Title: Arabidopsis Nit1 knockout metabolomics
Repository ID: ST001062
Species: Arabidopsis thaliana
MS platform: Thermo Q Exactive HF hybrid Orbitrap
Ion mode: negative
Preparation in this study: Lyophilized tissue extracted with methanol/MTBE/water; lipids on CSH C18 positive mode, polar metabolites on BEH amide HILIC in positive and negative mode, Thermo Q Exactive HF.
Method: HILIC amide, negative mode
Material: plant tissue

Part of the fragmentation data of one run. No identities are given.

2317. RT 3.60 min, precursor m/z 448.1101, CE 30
61.9870 100

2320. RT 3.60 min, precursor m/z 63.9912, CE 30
63.9913 100

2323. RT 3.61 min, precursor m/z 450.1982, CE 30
61.9870 100
63.9912 4
146.9650 8

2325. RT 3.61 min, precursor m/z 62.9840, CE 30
62.9841 100
62.9911 31

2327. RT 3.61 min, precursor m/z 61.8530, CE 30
61.9870 100

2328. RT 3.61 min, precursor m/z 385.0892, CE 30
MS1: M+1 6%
61.9870 100
205.0501 3

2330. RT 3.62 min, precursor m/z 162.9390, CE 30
61.9870 100
116.9197 9

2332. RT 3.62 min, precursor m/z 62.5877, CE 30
61.9869 100
62.9839 3
62.9909 1

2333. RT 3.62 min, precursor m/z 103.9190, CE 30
87.9175 1
87.9240 1
103.9191 100

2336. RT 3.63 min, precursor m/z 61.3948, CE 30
61.3935 45
61.3976 21
61.5779 16
61.8528 100

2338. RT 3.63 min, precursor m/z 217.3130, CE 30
101.0597 34
114.0885 24
116.9268 33
119.0498 24
124.8903 42
188.8945 100

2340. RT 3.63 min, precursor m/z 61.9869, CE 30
61.9870 100

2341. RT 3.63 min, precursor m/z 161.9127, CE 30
61.9870 3
115.9196 100
161.9128 30

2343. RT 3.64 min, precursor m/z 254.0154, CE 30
61.9870 100
161.9128 5

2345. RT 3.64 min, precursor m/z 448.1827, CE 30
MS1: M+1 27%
61.9870 100

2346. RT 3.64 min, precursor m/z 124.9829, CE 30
61.9871 100
82.4488 3
96.9921 17
101.6991 3

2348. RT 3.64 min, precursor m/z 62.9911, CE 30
62.9841 100
62.9909 30

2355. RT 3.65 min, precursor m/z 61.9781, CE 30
61.9870 100

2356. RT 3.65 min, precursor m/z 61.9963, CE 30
61.9870 100

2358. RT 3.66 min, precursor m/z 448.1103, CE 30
61.9870 100

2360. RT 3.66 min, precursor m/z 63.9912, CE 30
63.9913 100

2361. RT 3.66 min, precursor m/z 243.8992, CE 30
61.9870 100
151.9129 3
197.9060 42
243.8993 39

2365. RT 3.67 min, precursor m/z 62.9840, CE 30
62.9841 100
62.9910 30

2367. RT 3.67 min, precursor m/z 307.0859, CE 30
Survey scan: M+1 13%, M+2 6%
59.0125 15
96.9589 60
227.1288 35
307.0860 100

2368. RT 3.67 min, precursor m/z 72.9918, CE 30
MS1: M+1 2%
72.9918 100

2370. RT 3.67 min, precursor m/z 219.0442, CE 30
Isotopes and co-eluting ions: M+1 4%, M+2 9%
80.9639 6
164.0015 7
192.0330 100
219.0442 8

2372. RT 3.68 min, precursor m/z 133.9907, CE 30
80.9639 100
133.9908 23

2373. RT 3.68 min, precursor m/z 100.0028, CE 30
72.9918 100

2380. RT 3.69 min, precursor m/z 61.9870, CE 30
61.9870 100

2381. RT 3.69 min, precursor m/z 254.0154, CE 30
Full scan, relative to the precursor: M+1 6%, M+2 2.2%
61.9870 100
213.3448 3

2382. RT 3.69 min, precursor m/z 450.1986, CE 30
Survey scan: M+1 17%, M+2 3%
61.9870 100
63.9913 3

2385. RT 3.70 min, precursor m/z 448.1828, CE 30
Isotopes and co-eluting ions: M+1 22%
61.9870 100

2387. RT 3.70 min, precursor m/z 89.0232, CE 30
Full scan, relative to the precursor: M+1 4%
53.5468 1
59.0125 4
71.0126 5
80.4273 1
89.0232 100

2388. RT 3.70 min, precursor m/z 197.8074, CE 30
61.9870 10
154.0307 9
154.0866 6
160.8413 33
162.8383 86
197.8075 100

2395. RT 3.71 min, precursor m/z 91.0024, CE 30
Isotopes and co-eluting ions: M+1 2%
55.0358 100
57.6282 100
58.2738 96
62.0861 98
84.4209 100

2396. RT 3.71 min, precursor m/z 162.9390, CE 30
59.0125 5
61.9870 100
116.9198 2

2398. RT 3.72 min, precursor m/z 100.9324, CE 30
73.0281 6
73.9951 3
77.9808 1
100.9324 100

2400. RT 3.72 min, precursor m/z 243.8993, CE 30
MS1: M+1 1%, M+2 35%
61.9870 100
197.9059 44
243.8993 45

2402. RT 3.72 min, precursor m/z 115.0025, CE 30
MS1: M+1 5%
51.4829 15
58.8188 13
71.0125 100

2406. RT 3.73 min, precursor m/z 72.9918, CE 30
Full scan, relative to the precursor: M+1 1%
68.3496 1
72.9918 100

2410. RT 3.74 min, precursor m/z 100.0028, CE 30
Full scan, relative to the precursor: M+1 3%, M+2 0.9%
72.9918 100

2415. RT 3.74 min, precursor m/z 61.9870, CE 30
61.9870 100

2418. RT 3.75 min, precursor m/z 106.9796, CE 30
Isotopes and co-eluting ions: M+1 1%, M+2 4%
79.9561 34
80.9639 9
106.9797 100

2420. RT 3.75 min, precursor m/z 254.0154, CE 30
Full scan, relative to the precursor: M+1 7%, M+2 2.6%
61.9870 100
213.3719 2

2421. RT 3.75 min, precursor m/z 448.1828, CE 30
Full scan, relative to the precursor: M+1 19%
61.9870 100

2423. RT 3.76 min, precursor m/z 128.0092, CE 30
63.9300 16
74.0813 21
82.0285 69
121.0697 18
128.0102 100

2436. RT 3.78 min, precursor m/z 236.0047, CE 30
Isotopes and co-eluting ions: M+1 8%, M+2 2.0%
61.9870 100
142.9975 3
173.0083 5

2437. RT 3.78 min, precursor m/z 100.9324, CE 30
59.0126 3
73.0280 3
73.9954 2
100.9324 100

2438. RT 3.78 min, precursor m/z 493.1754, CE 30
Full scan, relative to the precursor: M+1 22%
79.9561 3
106.9797 100

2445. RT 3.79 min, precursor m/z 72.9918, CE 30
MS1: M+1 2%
60.0504 1
65.9896 1
72.9918 100

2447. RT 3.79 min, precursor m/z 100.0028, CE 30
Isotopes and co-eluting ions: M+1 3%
72.9918 100

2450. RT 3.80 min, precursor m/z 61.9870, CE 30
61.9870 100

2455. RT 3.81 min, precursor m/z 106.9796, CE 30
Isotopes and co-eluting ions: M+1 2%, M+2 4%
79.9561 37
80.9639 8
106.9797 100

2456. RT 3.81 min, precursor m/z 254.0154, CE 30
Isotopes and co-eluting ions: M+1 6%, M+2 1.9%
61.9870 100
213.3658 2

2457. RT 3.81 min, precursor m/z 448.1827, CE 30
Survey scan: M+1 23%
61.9870 100

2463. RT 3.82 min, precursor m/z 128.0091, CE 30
82.0286 63
84.0441 27
128.0108 100

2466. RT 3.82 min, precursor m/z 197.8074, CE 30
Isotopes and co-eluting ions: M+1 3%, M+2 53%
61.9871 3
154.0307 3
154.0866 2
160.8413 35
162.8383 93
197.8075 100

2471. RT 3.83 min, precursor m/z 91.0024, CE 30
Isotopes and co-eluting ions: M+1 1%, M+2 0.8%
71.3154 96
74.6079 100

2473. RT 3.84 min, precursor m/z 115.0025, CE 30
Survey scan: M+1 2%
59.0124 18
71.0126 100

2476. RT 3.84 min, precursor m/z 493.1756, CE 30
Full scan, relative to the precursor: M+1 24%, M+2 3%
79.9561 3
106.9797 100

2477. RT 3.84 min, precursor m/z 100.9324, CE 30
59.0125 2
73.0283 3
73.9951 2
100.9324 100

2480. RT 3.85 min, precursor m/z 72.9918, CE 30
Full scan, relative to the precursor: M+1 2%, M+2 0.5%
72.9918 100
73.0283 1

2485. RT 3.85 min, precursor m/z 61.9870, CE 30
61.9870 100

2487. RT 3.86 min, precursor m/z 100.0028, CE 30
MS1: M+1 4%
72.9918 100

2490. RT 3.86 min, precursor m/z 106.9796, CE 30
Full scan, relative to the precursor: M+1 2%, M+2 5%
79.9561 34
80.9640 9
106.9797 100

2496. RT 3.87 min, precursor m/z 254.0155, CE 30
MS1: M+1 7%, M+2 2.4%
61.9870 100

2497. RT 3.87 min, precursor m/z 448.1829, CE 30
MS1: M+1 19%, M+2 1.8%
61.9870 100

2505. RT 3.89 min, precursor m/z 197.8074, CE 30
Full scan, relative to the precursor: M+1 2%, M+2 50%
61.9870 2
154.0305 2
160.8413 37
162.8383 96
197.8075 100

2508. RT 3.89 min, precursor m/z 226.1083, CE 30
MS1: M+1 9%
72.0441 4
83.0126 3
139.9833 4
154.1229 100
180.1020 16
180.8309 5
181.9942 2
182.1180 83
226.1084 84

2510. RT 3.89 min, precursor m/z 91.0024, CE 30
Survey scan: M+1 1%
51.6721 95
53.1378 90
68.2851 85
74.7561 100
81.1370 89

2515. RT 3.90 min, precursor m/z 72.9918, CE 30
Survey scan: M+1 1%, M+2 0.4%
72.9918 100
73.0282 47

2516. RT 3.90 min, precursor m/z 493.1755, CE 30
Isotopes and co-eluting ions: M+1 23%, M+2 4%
79.9561 3
106.9797 100

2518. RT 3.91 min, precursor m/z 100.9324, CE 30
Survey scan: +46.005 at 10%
73.0281 3
73.9951 3
100.9323 100

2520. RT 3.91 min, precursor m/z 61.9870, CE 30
61.9870 100

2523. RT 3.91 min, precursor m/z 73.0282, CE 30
72.9918 100
73.0282 74

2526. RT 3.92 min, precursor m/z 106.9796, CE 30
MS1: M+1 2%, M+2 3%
79.9561 35
80.9639 9
106.9797 100

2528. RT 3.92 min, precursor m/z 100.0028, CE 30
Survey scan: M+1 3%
72.9918 100

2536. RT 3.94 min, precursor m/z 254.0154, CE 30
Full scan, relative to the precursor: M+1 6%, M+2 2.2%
61.9870 100
213.3652 2

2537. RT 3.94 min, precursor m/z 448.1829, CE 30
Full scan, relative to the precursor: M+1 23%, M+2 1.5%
61.9870 100

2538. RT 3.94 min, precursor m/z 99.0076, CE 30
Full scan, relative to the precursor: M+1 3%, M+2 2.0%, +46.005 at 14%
54.9884 5
55.0177 32
71.0125 91
92.9925 5
99.0076 100

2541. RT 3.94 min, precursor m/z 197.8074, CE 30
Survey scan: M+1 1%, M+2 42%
160.8413 31
162.8382 84
197.8074 100

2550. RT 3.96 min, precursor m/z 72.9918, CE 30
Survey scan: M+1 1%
56.9693 1
72.9918 100

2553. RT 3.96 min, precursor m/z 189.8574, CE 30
61.9870 18
117.9141 6
143.8642 100
161.8750 53
189.8575 15

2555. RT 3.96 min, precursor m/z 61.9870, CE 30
61.9870 100

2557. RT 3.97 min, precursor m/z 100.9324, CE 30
59.0126 3
72.9918 2
73.0279 7
73.9951 2
100.9323 100

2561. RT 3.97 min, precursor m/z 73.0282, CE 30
62.0767 1
73.0282 100

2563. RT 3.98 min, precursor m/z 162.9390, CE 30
59.0125 8
61.9870 100

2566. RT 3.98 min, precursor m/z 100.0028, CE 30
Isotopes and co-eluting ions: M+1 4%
72.9918 100

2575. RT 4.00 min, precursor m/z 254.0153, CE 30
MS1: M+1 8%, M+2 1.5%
61.9870 100

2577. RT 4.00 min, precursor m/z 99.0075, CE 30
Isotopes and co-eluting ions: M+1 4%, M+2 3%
55.0176 49
71.0127 91
71.0549 5
84.9446 5
99.0077 100

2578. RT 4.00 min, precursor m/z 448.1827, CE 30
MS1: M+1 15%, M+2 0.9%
61.9870 100
